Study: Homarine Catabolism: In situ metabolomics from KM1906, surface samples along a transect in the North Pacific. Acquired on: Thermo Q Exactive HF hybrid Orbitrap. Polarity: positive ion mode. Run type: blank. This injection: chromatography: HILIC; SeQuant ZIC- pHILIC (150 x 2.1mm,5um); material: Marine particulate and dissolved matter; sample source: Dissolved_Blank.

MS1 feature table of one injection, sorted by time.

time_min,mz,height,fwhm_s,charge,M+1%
2.26,148.087,7.8e4,8,-,-
2.26,204.077,7.2e4,6,-,-
2.27,264.102,9.5e4,5,-,-
2.27,315.301,8.6e4,10,-,-
2.27,172.116,7.1e4,29,-,-
2.32,166.050,1.2e5,27,-,-
2.32,138.066,4.5e4,6,-,-
2.32,335.979,4.0e4,17,-,-
2.32,185.173,3.8e4,12,-,-
2.33,112.062,1.2e5,10,-,-
2.33,151.050,5.1e4,17,-,-
2.33,101.071,4.5e4,17,-,-
2.33,235.081,3.8e4,8,-,-
2.33,142.086,3.8e4,5,-,-
2.33,97.065,3.5e4,6,-,-
2.33,399.110,3.3e4,11,-,-
2.35,86.097,4.2e4,12,-,-
2.35,107.061,4.1e4,20,-,-
2.35,111.067,3.5e4,6,-,-
2.35,133.106,2.8e4,5,-,-
2.37,62.983,1.0e5,37,-,-
2.37,139.018,6.5e4,35,-,-
2.37,222.066,5.8e4,24,-,-
2.37,93.045,5.2e4,22,-,-
2.37,212.033,4.3e4,12,-,-
2.37,250.051,3.8e4,15,-,-
2.37,144.081,3.7e4,10,-,-
2.38,188.082,1.1e5,10,-,-
2.38,126.128,3.8e4,5,-,-
2.38,126.055,3.2e4,6,-,-
2.38,140.144,3.2e4,53,-,-
2.38,182.081,2.9e4,4,-,-
2.38,120.058,2.6e4,8,-,-
2.40,149.117,3.0e4,13,-,-
2.40,183.149,2.7e4,9,-,-
2.40,198.113,2.6e4,8,-,-
2.40,164.054,2.4e4,10,-,-
2.41,211.048,5.3e4,17,-,-
2.41,96.056,4.8e4,10,-,-
2.41,84.081,2.7e4,6,-,-
2.41,66.035,2.5e4,6,-,-
2.41,128.071,2.2e4,7,-,-
2.43,103.087,4.2e4,32,-,-
2.44,223.957,5.5e4,10,-,-
2.44,127.087,4.8e4,12,-,-
2.44,156.150,4.5e4,40,-,-
2.44,256.072,2.9e4,5,-,-
2.44,478.865,2.7e4,5,-,-
2.46,176.059,6.3e4,8,-,-
2.46,227.330,4.3e4,15,-,-
2.46,108.081,4.3e4,43,-,-
2.46,93.058,3.6e4,16,-,-
2.46,179.064,3.6e4,9,-,-
2.46,204.077,3.5e4,36,-,-
2.46,200.046,3.2e4,40,-,-
2.46,234.918,3.1e4,5,-,-
2.46,112.051,2.7e4,7,-,-
2.46,150.027,2.7e4,7,-,-
2.46,82.066,2.7e4,15,-,-
2.47,144.928,4.7e4,16,-,-
2.47,129.057,3.1e4,6,-,-
2.49,141.114,1.0e5,79,-,-
2.49,212.075,5.4e4,6,-,-
2.49,177.969,4.9e4,13,-,-
2.49,260.151,4.6e4,13,-,-
2.49,88.051,2.9e4,20,-,-
2.49,536.167,1.9e4,5,-,-
2.50,353.937,9.9e4,17,-,-
2.50,179.082,7.7e4,13,-,-
2.50,140.059,4.3e4,61,-,-
2.50,134.060,3.6e4,40,-,-
2.50,213.077,3.3e4,58,-,-
2.50,109.102,3.2e4,9,-,-
2.50,191.111,2.8e4,10,-,-
2.50,84.045,2.4e4,15,-,-
2.52,175.971,6.1e4,12,-,-
2.52,355.935,5.4e4,8,-,-
2.52,122.097,5.3e4,17,-,-
2.52,355.369,3.2e4,40,-,-
2.52,112.087,2.9e4,14,-,-
2.52,209.092,2.2e4,5,-,-
2.53,174.113,3.3e4,37,-,-
2.53,211.108,2.8e4,26,-,-
2.53,75.094,2.6e4,28,-,-
2.53,228.102,2.3e4,9,-,-
2.53,71.069,2.3e4,15,-,-
2.55,233.915,3.1e4,5,-,-
2.55,72.045,2.7e4,18,-,-
2.55,142.086,2.4e4,10,-,-
2.56,414.063,5.4e4,12,-,-
2.56,149.014,5.0e4,10,-,-
2.56,251.090,4.0e4,48,-,-
2.56,176.082,3.9e4,51,-,-
2.56,384.359,2.8e4,7,-,-
2.56,136.059,2.6e4,5,-,-
2.56,155.118,2.4e4,7,-,-
2.56,474.895,2.4e4,9,-,-
2.58,135.097,6.1e4,18,-,-
2.58,107.071,4.4e4,62,-,-
2.58,285.201,3.2e4,12,-,-
2.59,235.081,3.4e4,10,-,-
2.59,73.066,3.0e4,14,-,-
2.59,536.167,2.0e4,5,-,-
2.61,314.185,8.2e4,51,-,-
2.61,167.082,4.8e4,28,-,-
2.61,192.096,3.2e4,44,-,-
2.61,176.054,3.1e4,28,-,-
2.61,111.067,3.1e4,56,-,-
2.61,199.170,2.7e4,22,-,-
2.61,324.218,2.6e4,9,-,-
2.61,354.099,2.5e4,10,-,-
2.61,107.967,2.1e4,5,-,-
2.62,163.039,9.8e4,16,-,-
2.62,406.037,6.4e4,12,-,-
2.62,206.045,5.0e4,16,-,-
2.62,360.248,3.8e4,48,-,-
2.62,198.128,3.2e4,10,-,-
2.62,164.136,3.1e4,20,-,-
2.62,260.103,2.8e4,5,-,-
2.62,66.035,2.7e4,17,-,-
2.62,254.081,2.5e4,14,-,-
2.62,129.103,2.4e4,7,-,-
2.64,244.002,7.3e4,18,-,-
2.64,158.165,6.7e4,121,-,-
2.64,84.057,2.9e4,13,-,-
2.64,109.102,2.8e4,65,-,-
2.64,132.122,2.6e4,7,-,-
2.64,268.072,2.2e4,7,-,-
2.65,121.040,5.3e4,29,-,-
2.67,359.243,8.1e4,52,-,-
2.67,242.968,6.3e4,16,-,-
2.67,288.113,3.9e4,12,-,-
2.67,256.060,3.3e4,84,-,-
2.67,243.055,3.1e4,15,-,-
2.67,183.169,3.0e4,10,-,-
2.67,176.059,2.7e4,6,-,-
2.67,150.027,1.9e4,8,-,-
2.68,140.126,6.6e4,299,-,-
2.68,342.108,5.1e4,28,-,-
2.68,382.961,4.7e4,18,-,-
2.68,105.043,3.1e4,57,-,-
2.68,179.064,2.9e4,15,-,-
2.68,137.107,2.7e4,10,-,-
2.68,399.110,2.7e4,27,-,-
2.68,182.081,2.5e4,7,-,-
2.68,208.181,2.5e4,9,-,-
2.68,339.088,2.4e4,10,-,-
2.68,117.103,2.1e4,10,-,-
2.70,124.097,3.3e4,25,-,-
2.70,126.092,2.9e4,8,-,-
2.70,209.092,1.8e4,10,-,-
2.72,183.150,2.6e4,11,-,-
2.72,244.108,2.0e4,10,-,-
2.73,171.067,6.4e4,37,-,-
2.73,346.025,4.8e4,13,-,-
2.73,78.035,4.7e4,15,-,-
2.73,117.111,3.4e4,22,-,-
2.73,137.035,3.3e4,8,-,-
2.73,159.031,2.5e4,9,-,-
2.73,235.087,1.8e4,8,-,-
2.75,167.045,4.6e4,43,-,-
2.75,147.066,3.4e4,10,-,-
2.75,168.946,2.5e4,15,-,-
2.75,88.096,1.9e4,7,-,-
2.76,185.165,3.9e4,141,-,-
2.76,227.323,3.6e4,26,-,-
2.76,196.087,2.5e4,11,-,-
2.76,152.128,2.5e4,9,-,-
2.78,98.044,4.0e4,19,-,-
2.78,193.002,2.5e4,15,-,-
2.78,225.135,2.4e4,22,-,-
2.78,104.108,1.6e4,9,-,-
2.79,97.051,4.0e4,5,-,-
2.79,60.058,2.1e4,6,-,-
2.79,182.118,1.7e4,10,-,-
2.81,105.045,4.5e4,51,-,-
2.81,155.045,3.3e4,21,-,-
2.81,88.051,2.9e4,23,-,-
2.81,129.103,2.3e4,15,-,-
2.81,185.173,2.0e4,10,-,-
2.82,256.166,2.8e4,9,-,-
2.82,198.128,2.7e4,59,-,-
2.82,182.081,2.7e4,78,-,-
2.82,160.133,2.5e4,8,-,-
2.82,416.374,1.8e4,7,-,-
2.82,155.107,1.7e4,15,-,-
2.84,202.061,4.2e4,35,-,-
2.84,67.042,4.1e4,66,-,-
2.84,148.039,3.8e4,23,-,-
2.84,198.185,3.7e4,41,-,-
2.84,126.066,3.0e4,47,-,-
2.84,260.103,2.7e4,8,-,-
2.84,253.061,2.2e4,12,-,-
2.84,200.054,2.1e4,7,-,-
2.84,131.090,1.8e4,7,-,-
2.85,266.093,3.4e4,26,-,-
2.85,203.045,2.5e4,6,-,-
2.85,428.276,2.4e4,5,-,-
2.85,145.097,2.2e4,8,-,-
2.87,91.042,7.0e4,22,-,-
